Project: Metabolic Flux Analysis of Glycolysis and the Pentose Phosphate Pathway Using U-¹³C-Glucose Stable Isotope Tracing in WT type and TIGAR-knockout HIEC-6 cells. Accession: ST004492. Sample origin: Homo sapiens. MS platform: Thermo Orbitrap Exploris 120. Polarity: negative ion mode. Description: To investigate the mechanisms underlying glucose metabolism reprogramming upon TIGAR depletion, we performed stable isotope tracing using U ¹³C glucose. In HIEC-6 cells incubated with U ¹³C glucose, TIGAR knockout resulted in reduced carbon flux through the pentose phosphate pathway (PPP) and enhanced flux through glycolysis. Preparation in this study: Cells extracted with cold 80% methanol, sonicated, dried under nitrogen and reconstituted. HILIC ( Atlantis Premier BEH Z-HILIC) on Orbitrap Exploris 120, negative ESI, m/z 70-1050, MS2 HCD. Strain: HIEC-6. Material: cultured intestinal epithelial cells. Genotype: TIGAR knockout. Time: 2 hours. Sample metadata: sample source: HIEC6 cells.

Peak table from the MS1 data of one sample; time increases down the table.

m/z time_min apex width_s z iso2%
174.041 5.62 2.1e5 2 - -
399.980 5.63 1.8e5 4 - -
192.911 5.63 1.0e6 1 - -
117.929 5.64 1.5e6 2 - -
196.910 5.64 2.9e5 5 - -
201.026 5.64 3.9e5 2 - -
147.030 5.64 2.3e5 2 - -
129.019 5.64 1.7e5 2 - -
214.859 5.65 1.8e6 1 - -
333.954 5.65 1.3e6 1 - -
271.926 5.65 9.8e5 1 - -
218.852 5.65 9.1e5 1 - -
199.851 5.65 7.7e5 1 - -
292.837 5.65 5.1e5 1 - -
215.860 5.65 2.5e5 1 - -
200.851 5.65 2.0e5 1 - -
589.759 5.65 3.1e5 1 - -
456.846 5.65 2.1e5 2 - -
336.069 5.65 2.1e5 1 - -
469.800 5.66 7.9e5 2 - -
213.908 5.66 7.5e5 23 - -
567.777 5.66 4.8e5 3 - -
196.904 5.66 3.5e5 5 - -
197.899 5.66 3.3e5 1 - -
664.756 5.66 2.7e5 1 - -
172.001 5.66 2.7e5 5 - -
251.864 5.66 2.5e5 7 - -
234.029 5.66 2.4e5 4 - -
426.013 5.66 2.2e5 1 - -
446.820 5.66 1.6e6 7 - -
349.841 5.66 1.3e6 5 - -
254.913 5.66 7.0e5 1 - -
448.815 5.66 6.6e5 7 - -
250.866 5.66 4.0e5 8 - -
259.859 5.66 2.2e5 6 - -
348.843 5.66 1.1e6 7 - -
258.851 5.66 7.3e5 6 - -
544.797 5.66 3.9e5 2 - -
334.063 5.66 3.8e5 2 - -
277.861 5.66 3.7e5 3 - -
232.902 5.66 3.5e5 5 - -
412.870 5.66 3.0e5 5 - -
300.909 5.66 2.1e5 4 - -
317.869 5.66 1.8e5 4 - -
684.831 5.67 4.9e5 3 - -
610.800 5.67 3.8e5 5 - -
608.836 5.67 3.5e5 3 - -
556.787 5.67 2.6e5 5 - -
180.889 5.67 2.5e5 8 - -
667.717 5.67 2.5e5 5 - -
79.963 5.67 1.9e5 2 - -
232.856 5.67 1.9e5 3 - -
804.789 5.67 1.8e5 1 - -
412.882 5.67 1.1e6 5 - -
80.963 5.67 8.6e5 4 - -
296.895 5.67 7.7e5 4 - -
586.854 5.67 6.3e5 4 - -
318.877 5.67 3.5e5 14 - -
178.973 5.67 2.1e5 10 - -
568.774 5.67 1.9e5 7 - -
336.888 5.68 8.7e5 9 - -
326.998 5.68 7.0e5 5 - -
350.838 5.68 5.4e5 6 - -
160.930 5.68 4.7e5 3 - -
554.779 5.68 3.6e5 4 - -
521.983 5.68 3.3e5 2 - -
481.977 5.68 1.7e5 2 - -
436.828 5.68 1.6e6 4 - -
201.071 5.68 1.6e6 5 1 -
398.886 5.68 1.3e6 4 - -
488.877 5.68 1.1e6 4 - -
202.932 5.68 4.8e5 4 - -
260.939 5.68 4.2e5 6 - -
534.805 5.68 3.9e5 4 - -
510.859 5.68 3.7e5 3 - -
267.962 5.68 3.1e5 2 - -
732.722 5.68 2.9e5 3 - -
782.808 5.68 2.5e5 3 - -
634.745 5.68 2.1e5 3 - -
666.719 5.68 1.9e5 3 - -
298.858 5.69 4.5e5 4 - -
630.818 5.69 3.7e5 5 - -
330.879 5.69 3.7e5 6 - -
607.162 5.69 2.2e5 4 - -
279.949 5.69 2.1e5 3 - -
196.887 5.69 4.4e5 4 - -
347.013 5.69 3.6e5 8 - -
120.032 5.69 2.9e5 71 - -
706.813 5.69 2.8e5 5 - -
652.756 5.69 2.2e5 4 - -
466.931 5.70 3.8e5 5 - -
331.830 5.70 3.5e5 5 - -
804.790 5.70 2.5e5 1 - -
294.928 5.70 1.8e5 3 - -
318.920 5.70 3.8e5 4 - -
193.026 5.70 3.2e5 3 - -
254.913 5.70 7.8e5 3 - -
344.006 5.70 5.8e5 9 - -
188.953 5.70 3.3e5 1 - -
252.862 5.70 2.0e5 6 - -
474.812 5.71 2.2e5 2 - -
174.947 5.71 9.0e5 3 - -
234.029 5.71 6.2e5 3 - -
532.841 5.71 5.9e5 5 - -
341.999 5.71 4.0e5 8 - -
374.911 5.71 2.6e5 6 - -
762.733 5.71 2.5e5 3 - -
654.763 5.71 2.1e5 4 - -
428.856 5.71 2.0e5 4 - -
728.795 5.71 2.0e5 4 - -
397.890 5.72 3.5e5 5 - -
130.087 5.72 2.8e5 55 - -
229.012 5.72 2.4e5 2 - -
330.833 5.72 2.3e5 7 - -
585.077 5.72 2.1e5 2 - -
140.987 5.72 1.8e5 2 - -
535.037 5.73 1.0e6 2 1 -
152.986 5.73 4.5e5 2 - -
540.054 5.73 2.4e5 2 - -
232.013 5.73 4.2e5 3 - -
338.989 5.73 3.8e5 6 - -
156.982 5.73 3.0e5 3 - -
220.931 5.73 1.8e5 3 - -
664.756 5.74 3.1e5 5 - -
168.921 5.74 3.0e5 12 - -
138.971 5.74 2.9e5 5 - -
750.777 5.74 2.0e5 4 - -
566.779 5.74 4.0e5 4 - -
311.979 5.74 2.2e5 2 - -
176.890 5.75 1.0e6 8 - -
616.150 5.75 9.3e5 2 1 -
388.065 5.75 8.8e5 2 1 -
290.088 5.75 4.4e5 2 - -
391.075 5.75 3.9e5 2 - -
265.148 5.75 3.0e5 7 - -
293.098 5.75 2.1e5 2 - -
386.049 5.75 2.1e5 2 - -
340.978 5.75 1.9e5 5 - -
584.926 5.75 1.9e5 2 - -
378.875 5.75 1.8e5 2 - -
179.884 5.75 1.7e6 1 - -
342.993 5.75 7.5e5 5 - -
169.985 5.75 2.8e5 5 - -
322.045 5.75 2.4e5 2 - -
652.800 5.75 2.0e5 5 - -
434.864 5.75 8.0e5 9 - -
236.044 5.75 3.3e5 2 - -
212.910 5.75 3.3e5 18 - -
470.797 5.75 2.1e5 6 - -
293.179 5.75 1.7e5 6 - -
366.991 5.76 5.9e5 15 - -
468.802 5.76 4.3e5 9 - -
196.890 5.76 9.6e5 2 - -
464.968 5.76 4.4e5 6 - -
456.846 5.76 2.4e5 5 - -
354.839 5.77 5.3e5 7 1 -
180.900 5.77 3.9e5 6 - -
589.759 5.77 2.8e5 4 1 -
554.823 5.77 2.7e5 9 - -
588.761 5.77 2.0e5 4 - -
85.004 5.77 2.2e5 9 - -
400.979 5.77 2.2e5 2 - -
197.901 5.77 1.9e5 4 - -
247.032 5.78 4.9e5 3 - -
408.012 5.78 3.5e5 2 - -
235.979 5.78 2.3e5 28 - -
567.037 5.79 6.4e5 2 - -
323.029 5.79 3.1e5 2 - -
563.032 5.79 3.0e5 1 - -
426.924 5.79 2.8e5 6 - -
789.004 5.79 2.5e5 2 - -
822.940 5.79 2.4e5 2 - -
574.068 5.79 2.1e5 2 - -
597.880 5.79 2.1e5 6 - -
691.027 5.79 1.4e6 2 1 -
158.939 5.79 9.1e5 3 - -
670.993 5.79 7.0e5 2 1 -
593.050 5.79 6.2e5 2 - -
444.934 5.79 5.4e5 7 1 -
575.081 5.79 4.0e5 2 - -
336.828 5.79 3.7e5 5 - -
823.939 5.79 2.9e5 2 1 -
262.814 5.79 2.7e5 6 - -
713.009 5.79 2.4e5 2 - -
724.964 5.79 2.0e5 2 - -
136.892 5.79 9.3e5 1 - -
168.989 5.79 5.6e5 21 - -
98.949 5.79 2.2e5 8 - -
810.986 5.79 1.8e5 2 - -
196.902 5.80 6.9e5 1 - -
276.815 5.80 5.9e5 6 1 -
168.981 5.80 4.4e5 3 - -
535.037 5.80 2.5e5 2 - -
195.992 5.80 2.5e5 5 - -
545.981 5.80 1.7e5 3 - -
431.039 5.80 3.4e5 4 - -
179.892 5.81 3.5e5 4 - -
193.903 5.81 1.8e5 4 - -
199.851 5.81 6.4e5 4 - -
158.925 5.81 5.8e5 2 - -
363.019 5.81 3.1e5 2 - -
128.035 5.81 2.4e5 20 - -
192.018 5.81 2.1e5 2 - -
158.939 5.82 8.4e5 5 - -
362.952 5.82 4.7e5 2 - -
180.900 5.82 3.9e5 4 - -
295.826 5.82 3.8e5 7 - -
329.987 5.82 3.2e5 2 - -
421.064 5.82 2.4e5 2 - -
179.884 5.82 9.7e5 2 - -
210.029 5.82 8.4e5 2 - -
201.071 5.82 5.8e5 2 - -
362.973 5.82 4.2e5 2 - -
363.964 5.82 4.0e5 2 - -
358.948 5.82 3.3e5 2 - -
308.006 5.82 2.8e5 2 - -
547.923 5.82 2.6e5 2 - -
264.039 5.82 2.5e5 2 - -
99.926 5.82 2.5e5 6 - -
302.940 5.82 2.1e5 4 - -
309.954 5.82 1.8e5 2 - -
191.020 5.83 4.9e5 5 1 -
427.964 5.83 3.4e5 2 - -
114.934 5.83 2.6e5 2 - -
385.001 5.83 1.9e5 2 - -
199.851 5.84 7.5e5 1 - -
141.017 5.84 1.0e6 4 - -
117.929 5.84 7.4e5 3 - -
191.984 5.84 5.5e5 7 - -
342.954 5.84 2.9e5 2 - -
201.025 5.84 2.9e5 10 - -
336.878 5.84 2.3e5 7 - -
374.797 5.85 2.1e5 5 1 -
356.787 5.85 1.9e5 5 1 -
99.926 5.85 3.1e5 2 - -
141.017 5.86 8.7e5 2 - -
118.927 5.86 2.7e5 3 - -
445.053 5.86 8.7e5 2 1 -
135.895 5.86 5.5e5 6 - -
467.091 5.87 9.5e5 2 1 14
199.851 5.87 9.2e5 2 - -
316.779 5.87 7.7e5 9 - -
296.829 5.87 5.0e5 13 1 -
256.862 5.87 4.7e5 8 - -
275.872 5.87 3.0e5 5 - -
277.821 5.87 2.2e5 11 - -
352.850 5.87 2.0e5 5 - -
259.023 5.87 9.5e5 2 - -
372.808 5.88 2.4e5 9 1 15
121.030 5.88 1.9e5 3 - -
292.837 5.89 7.3e5 12 - -
85.029 5.89 6.4e5 1 - -
165.019 5.89 3.1e5 2 - -
99.926 5.89 2.9e5 2 - -
265.043 5.89 8.9e5 2 - -
154.966 5.89 4.4e5 2 - -
317.779 5.89 2.5e5 8 - -
194.901 5.90 6.1e5 3 - -
173.009 5.90 4.4e5 2 1 -
111.009 5.90 3.3e5 3 - -
86.033 5.90 1.3e6 2 - -
130.023 5.90 1.2e6 2 - -
85.029 5.90 1.1e6 2 - -
129.019 5.90 1.1e6 2 - -
175.016 5.90 6.7e5 2 1 14
395.982 5.90 5.8e5 2 1 -
388.958 5.90 5.7e5 2 - -
289.033 5.90 4.5e5 2 1 -
112.012 5.90 4.0e5 2 1 21
216.856 5.90 3.0e5 2 - -
131.026 5.90 2.9e5 2 - -
88.040 5.90 2.3e5 2 - -
296.056 5.91 6.1e5 2 - -
191.984 5.91 5.8e5 3 - -
132.029 5.91 2.4e5 2 - -
87.036 5.91 2.0e5 2 - -
71.014 5.91 1.8e5 2 - -
178.844 5.92 2.9e5 14 - -
190.986 5.92 2.1e5 11 - -
276.821 5.93 7.1e5 12 - -
114.934 5.93 4.4e5 6 - -
215.859 5.93 2.8e5 13 - -
218.958 5.93 2.0e5 23 - -
138.971 5.93 2.0e5 1 - -
191.984 5.93 6.3e5 2 - -
158.939 5.94 7.5e5 3 - -
199.851 5.95 9.4e5 7 - -
192.911 5.95 7.6e5 5 - -
176.895 5.95 6.7e5 4 - -
114.934 5.95 5.1e5 1 - -
200.851 5.96 2.3e5 14 - -
289.033 5.97 6.4e5 2 1 -
191.984 5.97 5.4e5 1 - -
388.958 5.97 3.3e5 2 1 -
271.926 5.97 7.4e5 2 1 -
114.934 5.98 5.6e5 2 - -
387.117 5.98 3.1e5 4 1 -
218.858 5.98 2.9e5 14 - -
238.969 5.98 2.2e5 27 - -
288.977 5.98 1.9e5 2 - -
189.052 5.98 6.9e5 2 1 -
402.995 5.98 2.5e5 5 - -
117.929 5.99 1.3e6 5 - -
168.989 5.99 5.1e5 2 - -
203.067 5.99 4.4e5 2 - -
168.043 6.00 2.6e5 1 - -
236.971 6.00 1.3e6 25 - -
350.860 6.00 2.7e5 7 1 -
216.857 6.01 3.3e5 3 - -
190.986 6.01 2.4e5 18 - -
117.929 6.01 1.8e6 1 - -
273.883 6.01 6.3e5 14 - -
319.044 6.01 3.6e5 2 - -
274.880 6.01 2.4e5 9 - -
270.889 6.01 1.8e5 7 - -
176.895 6.02 1.1e6 5 - -
141.017 6.02 1.0e6 6 - -
168.989 6.02 4.9e5 4 - -
327.070 6.02 2.4e5 3 - -
132.030 6.03 2.3e5 2 - -
135.895 6.03 8.4e5 4 - -
99.926 6.03 3.9e5 9 - -
196.904 6.03 3.6e5 12 - -
168.043 6.03 1.7e6 2 - -
114.934 6.03 8.1e5 5 - -
117.929 6.04 1.8e6 4 1 -
242.080 6.04 4.5e5 5 - -
177.903 6.04 4.0e5 2 - -
115.004 6.04 2.5e5 7 - -
158.939 6.05 1.3e6 7 - -
118.927 6.05 4.6e5 11 - -
132.900 6.05 3.7e5 14 - -
191.020 6.05 2.8e5 8 - -
133.014 6.05 6.2e5 4 1 -
536.069 6.06 6.6e5 2 1 5
191.984 6.06 6.6e5 6 - -
177.903 6.07 3.9e5 4 - -
192.911 6.08 1.3e6 7 - -
158.939 6.08 1.2e6 2 1 5
114.934 6.08 8.1e5 1 - -
133.014 6.08 5.1e5 4 - -
99.926 6.08 4.0e5 4 - -
168.989 6.08 6.1e5 7 - -
114.934 6.09 8.0e5 4 - -
201.071 6.09 2.6e5 6 - -
192.911 6.09 1.2e6 3 - -
114.934 6.10 6.8e5 1 - -
319.044 6.10 3.2e5 2 1 -
78.959 6.10 1.8e6 1 - -
196.895 6.10 1.5e6 4 - -
199.851 6.10 8.0e5 1 - -
330.930 6.10 1.7e5 2 - -
331.928 6.11 2.9e5 4 - -
117.929 6.12 1.6e6 3 - -
364.968 6.12 6.3e5 3 1 -
132.900 6.12 4.1e5 4 - -
194.901 6.12 2.2e5 5 - -
516.107 6.12 1.2e6 2 1 10
218.858 6.12 4.3e5 4 - -
215.859 6.12 4.2e5 4 - -
137.892 6.12 3.7e5 11 - -
316.890 6.12 3.2e5 11 1 -
219.852 6.12 2.1e5 4 - -
256.862 6.12 1.8e5 3 - -
197.895 6.13 3.8e5 3 - -
178.884 6.13 3.7e5 3 - -
200.851 6.13 3.0e5 3 - -
336.878 6.13 2.0e5 3 1 -
199.851 6.13 1.3e6 4 - -
197.885 6.13 5.3e5 1 1 -
259.839 6.13 3.9e5 1 - -
278.810 6.13 3.8e5 2 1 -
314.785 6.13 3.5e5 2 1 -
372.808 6.13 3.5e5 2 1 17
98.956 6.13 3.3e5 2 - -
174.937 6.13 2.9e5 2 - -
179.883 6.13 2.3e5 1 - -
404.904 6.13 2.3e5 2 1 -
318.868 6.13 2.1e5 3 1 -
194.891 6.13 1.9e5 2 - -
218.852 6.14 1.6e6 5 1 2
276.821 6.14 1.4e6 2 1 7
292.837 6.14 1.4e6 2 1 6
274.872 6.14 6.7e5 3 - -
194.927 6.14 5.7e5 1 - -
99.926 6.14 4.6e5 10 - -
132.900 6.14 4.4e5 6 - -
234.820 6.14 2.6e5 2 - -
213.899 6.14 2.6e5 2 - -
198.881 6.14 2.3e5 1 - -
297.829 6.14 1.9e5 3 - -
135.895 6.14 1.1e6 6 - -
180.842 6.14 3.3e5 8 - -
200.859 6.14 1.9e5 4 - -
594.095 6.15 4.5e5 2 1 -
588.075 6.16 4.9e5 2 1 -
137.892 6.16 3.0e5 3 - -
191.984 6.16 6.1e5 6 - -
117.929 6.17 1.8e6 2 - -
192.911 6.17 1.2e6 2 - -
